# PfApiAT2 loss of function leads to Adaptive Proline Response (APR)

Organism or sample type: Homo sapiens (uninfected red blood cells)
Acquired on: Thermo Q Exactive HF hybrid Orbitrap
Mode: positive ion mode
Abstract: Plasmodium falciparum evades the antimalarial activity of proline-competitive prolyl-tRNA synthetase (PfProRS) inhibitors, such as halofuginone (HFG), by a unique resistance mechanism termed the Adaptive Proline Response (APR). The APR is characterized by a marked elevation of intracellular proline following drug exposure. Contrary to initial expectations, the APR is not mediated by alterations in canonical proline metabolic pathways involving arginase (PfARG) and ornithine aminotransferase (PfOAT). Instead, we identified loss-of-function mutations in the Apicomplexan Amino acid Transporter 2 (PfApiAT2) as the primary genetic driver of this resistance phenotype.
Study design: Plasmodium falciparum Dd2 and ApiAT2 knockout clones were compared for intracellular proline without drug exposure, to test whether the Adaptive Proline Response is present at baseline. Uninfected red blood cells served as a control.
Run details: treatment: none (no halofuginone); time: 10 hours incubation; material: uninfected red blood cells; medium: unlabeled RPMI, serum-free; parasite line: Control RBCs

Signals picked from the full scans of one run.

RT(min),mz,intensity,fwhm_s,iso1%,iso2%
14.73,797.000,2.9e5,3,-,-
14.73,772.753,2.7e5,2,-,-
14.74,757.149,2.6e5,2,-,-
14.76,757.100,3.1e5,2,-,-
14.76,187.219,2.9e5,3,-,-
14.76,757.200,2.9e5,1,46,-
14.76,735.862,2.3e5,3,-,-
14.76,772.654,2.9e5,3,48,-
14.77,797.262,2.2e5,1,-,-
14.78,797.212,3.1e5,1,-,-
14.78,757.298,4.4e5,1,-,-
14.79,757.099,3.0e5,2,-,-
14.80,796.997,3.7e5,2,-,-
14.80,798.265,2.1e5,3,-,-
14.80,757.249,3.4e5,2,-,-
14.80,757.400,2.8e5,1,-,-
14.80,688.547,2.2e5,3,-,-
14.82,186.213,4.6e5,11,-,-
14.82,721.477,2.3e5,3,-,-
14.82,214.079,4.5e5,14,-,-
14.82,757.100,2.7e5,1,-,-
14.84,772.604,2.2e5,3,-,-
14.84,721.238,3.2e5,2,25,-
14.84,721.285,3.2e5,1,-,-
14.85,797.158,3.4e5,5,-,-
14.86,721.430,2.3e5,2,-,-
14.87,797.051,3.1e5,3,-,-
14.88,721.334,2.7e5,2,-,-
14.88,797.210,2.7e5,3,-,-
14.88,735.910,2.4e5,2,-,-
14.89,797.314,2.6e5,3,-,-
14.90,186.213,5.6e5,7,-,-
14.90,757.400,3.0e5,2,-,-
14.90,772.553,2.7e5,3,-,-
14.90,796.948,2.3e5,2,-,-
14.90,758.299,2.2e5,2,-,-
14.91,756.449,2.5e5,2,-,-
14.91,187.219,2.7e5,9,-,-
14.92,141.958,1.5e6,6,4,-
14.92,721.287,2.5e5,3,-,-
14.93,757.500,2.1e5,4,-,-
14.93,758.248,2.3e5,2,-,-
14.94,757.198,2.9e5,2,-,-
14.95,757.299,3.9e5,3,-,-
14.95,757.150,2.8e5,2,-,-
14.95,796.949,2.2e5,2,-,-
14.96,187.219,2.7e5,3,-,-
14.96,216.096,2.7e5,38,-,-
14.96,77.038,2.1e5,4,-,-
14.96,798.261,2.2e5,2,-,-
14.97,757.349,4.3e5,2,-,-
14.97,758.498,2.2e5,1,-,-
14.98,129.139,3.6e5,16,-,-
14.98,721.380,2.2e5,2,-,-
14.99,102.128,1.0e6,42,-,-
14.99,186.213,5.7e5,14,-,-
14.99,797.211,2.6e5,2,-,-
15.00,757.101,2.9e5,2,-,-
15.00,796.949,2.3e5,2,-,-
15.01,102.128,1.1e6,3,-,-
15.02,72.081,2.4e5,6,-,-
15.02,797.053,3.3e5,2,-,-
15.02,187.219,3.2e5,2,-,-
15.02,757.650,2.1e5,2,-,-
15.03,757.200,3.1e5,2,-,-
15.04,721.145,2.3e5,1,-,-
15.05,757.249,3.0e5,2,-,-
15.07,757.399,2.6e5,2,-,-
15.08,75.100,6.7e5,30,-,-
15.08,757.248,3.1e5,1,-,-
15.09,107.070,4.4e5,100,-,-
15.09,124.087,3.0e5,7,-,-
15.09,721.240,2.1e5,4,-,-
15.09,141.958,1.6e6,10,-,-
15.09,102.128,1.0e6,3,-,-
15.09,72.081,2.5e5,3,-,-
15.09,214.079,4.6e5,22,-,-
15.09,797.106,2.8e5,2,-,-
15.10,721.334,3.0e5,2,-,-
15.10,797.158,2.3e5,5,54,-
15.11,757.450,2.6e5,2,73,-
15.11,187.219,2.9e5,7,-,-
15.11,797.211,2.3e5,3,-,-
15.12,757.400,2.6e5,2,-,-
15.12,77.038,2.1e5,21,-,-
15.13,141.958,1.5e6,2,-,-
15.14,72.081,2.2e5,3,-,-
15.14,186.214,5.6e5,14,-,-
15.15,721.286,2.6e5,3,-,-
15.17,757.350,3.4e5,4,-,-
15.17,146.980,2.4e5,28,-,-
15.17,797.001,3.3e5,5,-,-
15.18,757.201,2.4e5,3,-,-
15.19,72.081,2.3e5,2,-,-
15.20,721.430,3.5e5,1,-,-
15.20,721.334,2.1e5,2,-,-
15.21,796.949,2.8e5,2,-,-
15.21,757.300,2.6e5,2,-,-
15.21,72.081,2.4e5,1,-,-
15.24,721.191,2.4e5,1,-,-
15.25,757.249,2.7e5,1,-,-
15.25,187.219,2.5e5,4,-,-
15.25,118.086,1.2e6,41,-,-
15.25,118.065,7.6e5,5,-,-
15.25,75.100,6.1e5,2,-,-
15.25,757.349,3.7e5,2,-,-
15.26,72.081,2.6e5,4,-,-
15.26,187.219,3.0e5,4,-,-
15.26,797.051,2.4e5,1,-,-
15.30,721.143,2.3e5,1,-,-
15.31,141.958,1.8e6,11,-,-
15.31,129.139,4.9e5,48,-,-
15.31,757.301,2.9e5,5,-,-
15.31,144.982,5.5e5,51,-,-
15.32,757.399,2.5e5,2,-,-
15.32,102.128,1.1e6,4,-,-
15.33,141.958,1.6e6,4,-,-
15.33,186.213,6.2e5,17,-,-
15.33,72.081,2.5e5,5,-,-
15.33,187.219,2.3e5,1,-,-
15.35,216.096,3.0e5,34,-,-
15.37,757.350,3.0e5,1,-,-
15.37,124.087,3.4e5,19,-,-
15.38,721.286,2.1e5,4,-,-
15.39,214.079,4.4e5,34,-,-
15.39,72.081,2.5e5,3,-,-
15.39,797.209,2.4e5,2,-,-
15.39,75.100,6.2e5,5,-,-
15.39,186.213,5.8e5,7,-,-
15.39,757.300,2.5e5,1,-,-
15.40,102.128,1.2e6,5,-,-
15.40,83.060,3.0e5,54,-,-
15.40,118.065,7.4e5,12,-,-
15.41,141.958,1.6e6,5,-,-
15.43,757.451,2.2e5,2,-,-
15.44,186.213,5.5e5,6,-,-
15.45,124.087,2.9e5,5,-,-
15.45,72.081,2.5e5,2,-,-
15.46,102.128,1.1e6,2,-,-
15.46,83.060,3.0e5,10,-,-
15.47,757.351,2.2e5,2,-,-
15.48,102.128,1.0e6,4,-,-
15.48,187.219,2.5e5,5,-,-
15.48,141.958,1.8e6,2,-,-
15.49,118.065,7.4e5,1,-,-
15.49,757.250,2.2e5,5,-,-
15.50,187.219,2.7e5,3,-,-
15.50,72.081,2.4e5,5,-,-
15.51,757.150,2.8e5,1,-,-
15.52,118.065,7.5e5,6,-,-
15.52,721.380,2.4e5,1,-,-
15.53,124.087,3.1e5,6,-,-
15.53,757.402,3.0e5,1,-,-
15.53,721.287,2.1e5,2,-,-
15.56,102.128,1.0e6,3,-,-
15.56,187.219,2.6e5,2,-,-
15.56,72.081,2.5e5,2,-,-
15.56,131.118,2.5e5,19,-,-
15.57,186.213,5.8e5,6,-,-
15.58,72.081,2.3e5,1,-,-
15.59,141.958,1.6e6,7,-,-
15.59,102.128,1.2e6,2,-,-
15.59,77.038,2.2e5,19,-,-
15.61,797.156,3.1e5,1,-,-
15.62,72.081,2.5e5,2,-,-
15.63,187.219,2.9e5,4,-,-
15.63,757.200,2.3e5,3,-,-
15.64,72.081,2.2e5,2,-,-
15.66,186.213,6.0e5,9,-,-
15.66,757.350,2.8e5,2,-,-
15.66,118.065,7.7e5,11,-,-
15.67,118.086,1.1e6,21,-,-
15.67,187.219,2.7e5,2,-,-
15.68,721.096,2.2e5,2,-,-
15.70,757.400,2.1e5,4,-,-
15.70,797.051,2.6e5,3,-,-
15.71,182.985,1.5e6,112,-,-
15.71,72.081,2.9e5,3,-,-
15.71,797.106,2.6e5,2,-,-
15.71,187.218,2.6e5,2,-,-
15.71,144.982,5.6e5,6,-,-
15.71,124.087,3.0e5,7,-,-
15.73,72.081,2.7e5,2,-,-
15.73,796.897,2.2e5,3,-,-
15.74,187.219,2.8e5,2,-,-
15.74,757.250,2.6e5,2,-,-
15.76,124.087,2.9e5,4,-,-
15.77,186.213,5.9e5,10,-,-
15.77,757.199,2.1e5,2,-,-
15.80,141.958,1.9e6,11,-,-
15.80,118.086,1.4e6,10,-,-
15.80,102.128,1.2e6,11,-,-
15.80,124.087,3.4e5,3,-,-
15.80,72.081,2.6e5,4,-,-
15.81,797.158,2.2e5,2,40,-
15.81,721.334,2.1e5,3,-,-
15.82,757.299,2.9e5,3,-,-
15.84,72.081,2.3e5,3,-,-
15.86,124.087,3.0e5,2,-,-
15.88,186.213,5.1e5,3,-,-
15.88,187.219,3.0e5,5,15,-
15.89,72.081,3.0e5,1,-,-
15.90,721.288,2.6e5,2,-,-
15.91,186.213,5.6e5,4,-,-
15.91,124.087,3.0e5,7,-,-
15.92,75.100,6.7e5,1,-,-
15.92,187.219,2.7e5,2,-,-
15.92,797.053,2.3e5,2,-,-
15.93,72.081,2.4e5,3,-,-
15.94,186.213,5.9e5,6,-,-
15.94,797.000,2.1e5,4,-,-
15.98,72.081,2.8e5,2,-,-
